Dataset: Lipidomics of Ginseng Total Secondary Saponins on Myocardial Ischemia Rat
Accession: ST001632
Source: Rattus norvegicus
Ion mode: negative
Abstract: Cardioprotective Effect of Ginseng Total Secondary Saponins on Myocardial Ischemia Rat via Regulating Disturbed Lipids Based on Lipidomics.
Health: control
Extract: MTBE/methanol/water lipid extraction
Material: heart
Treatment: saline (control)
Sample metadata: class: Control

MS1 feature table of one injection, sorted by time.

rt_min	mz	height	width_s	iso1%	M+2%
16.56	736.480	3.6e3	28	-	-
16.58	849.565	2.2e3	28	-	-
16.58	738.508	1.7e3	7	-	-
16.60	864.488	2.3e3	48	-	-
16.60	724.481	1.1e3	10	-	-
16.62	855.581	1.8e3	9	-	-
16.71	737.483	1.4e3	12	-	-
16.94	792.493	2.0e3	42	-	-
16.94	737.484	1.8e3	10	-	-
17.00	600.390	2.5e3	37	-	-
17.00	966.662	2.4e3	31	-	-
17.00	855.582	1.7e3	13	-	-
17.09	610.419	1.3e3	11	-	-
17.11	762.515	1.7e3	31	-	-
17.11	837.481	8.3e2	8	-	-
17.13	860.809	3.0e3	9	-	-
17.13	912.841	2.4e3	9	-	-
17.14	905.578	1.9e3	14	-	-
17.20	886.825	3.4e3	12	62	-
17.27	885.467	1.4e3	19	-	-
17.29	849.565	2.0e3	16	-	-
17.33	737.484	1.3e3	12	-	-
17.40	918.495	2.3e3	8	-	-
17.44	802.562	1.5e3	21	-	-
17.65	918.496	1.6e3	5	-	-
17.69	762.514	1.7e3	9	-	-
17.73	951.681	1.2e3	4	-	-
17.84	966.663	2.7e3	9	-	-
17.85	914.857	4.2e3	10	62	-
17.87	806.414	2.1e3	40	-	-
17.93	888.840	3.9e3	12	77	-
17.93	918.495	2.2e3	10	-	-
17.96	724.486	1.1e3	10	-	-
18.00	854.595	2.5e3	5	-	-
18.00	762.513	1.4e3	17	-	-
18.02	837.480	1.4e3	10	-	-
18.04	790.581	1.3e3	9	-	-
18.05	767.543	1.3e3	10	-	-
18.15	950.676	6.3e3	16	-	-
18.16	736.481	3.0e3	60	-	-
